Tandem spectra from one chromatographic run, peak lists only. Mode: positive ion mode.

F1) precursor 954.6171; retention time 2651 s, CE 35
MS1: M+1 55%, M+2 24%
335.3743 49
337.3485 24
503.3972 25
521.4742 23
539.4505 22
595.4097 148
613.4355 999
757.3360 55

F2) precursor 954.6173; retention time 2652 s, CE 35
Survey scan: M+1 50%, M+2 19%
335.2660 54
337.3654 27
503.5249 25
521.3903 27
595.4396 154
613.4088 999
757.0540 32
757.6963 22

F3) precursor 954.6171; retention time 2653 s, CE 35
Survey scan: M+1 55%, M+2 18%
335.3588 53
337.2945 23
503.4816 25
521.3453 27
595.5323 137
613.4290 999
757.3081 64

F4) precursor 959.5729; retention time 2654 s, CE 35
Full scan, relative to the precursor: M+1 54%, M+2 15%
405.2225 23
519.2914 73
520.2954 21
681.3268 999
682.3765 324
797.4413 60
798.5312 27

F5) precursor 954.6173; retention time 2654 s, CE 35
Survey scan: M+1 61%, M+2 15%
335.4064 50
503.4134 22
521.4533 23
539.4656 23
595.4850 166
613.4154 999
757.4430 46

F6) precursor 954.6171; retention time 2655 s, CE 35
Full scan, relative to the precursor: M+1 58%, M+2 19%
335.3093 51
503.4071 28
521.3756 28
595.5402 148
613.3950 999
757.3237 69

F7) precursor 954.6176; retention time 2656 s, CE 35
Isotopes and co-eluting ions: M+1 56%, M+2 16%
335.3031 41
337.3395 22
503.4045 24
521.3913 32
595.5287 137
613.4411 999
757.3920 71

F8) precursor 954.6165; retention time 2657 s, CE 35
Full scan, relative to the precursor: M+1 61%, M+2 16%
333.3701 24
335.3450 47
337.3339 32
503.4334 23
521.4814 21
595.5064 111
613.4208 999
757.3571 66

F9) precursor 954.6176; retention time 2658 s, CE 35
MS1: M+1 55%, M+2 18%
335.2459 53
503.5148 22
521.4653 23
595.5216 140
613.4027 999
757.4133 48

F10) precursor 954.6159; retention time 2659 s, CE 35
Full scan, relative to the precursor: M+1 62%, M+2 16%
335.3850 60
337.3080 20
503.4518 24
521.3882 24
595.3888 143
613.4152 999
757.5107 46
775.3749 24

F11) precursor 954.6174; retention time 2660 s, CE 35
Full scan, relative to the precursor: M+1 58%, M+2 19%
335.3202 45
337.3410 24
503.2463 23
521.2778 26
595.4042 134
613.4662 999
757.3480 63

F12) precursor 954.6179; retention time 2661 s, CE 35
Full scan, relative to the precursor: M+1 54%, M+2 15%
335.3566 48
503.4590 27
521.4822 26
595.3889 149
613.3984 999
757.3962 49

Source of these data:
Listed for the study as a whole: Arabidopsis thaliana, blank sample
MS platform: LTQ-FT (Thermo Fisher Scientific)
This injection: tissue: leaf; genotype: wild-type; organism: Arabidopsis thaliana; ecotype: Col-0
Dataset: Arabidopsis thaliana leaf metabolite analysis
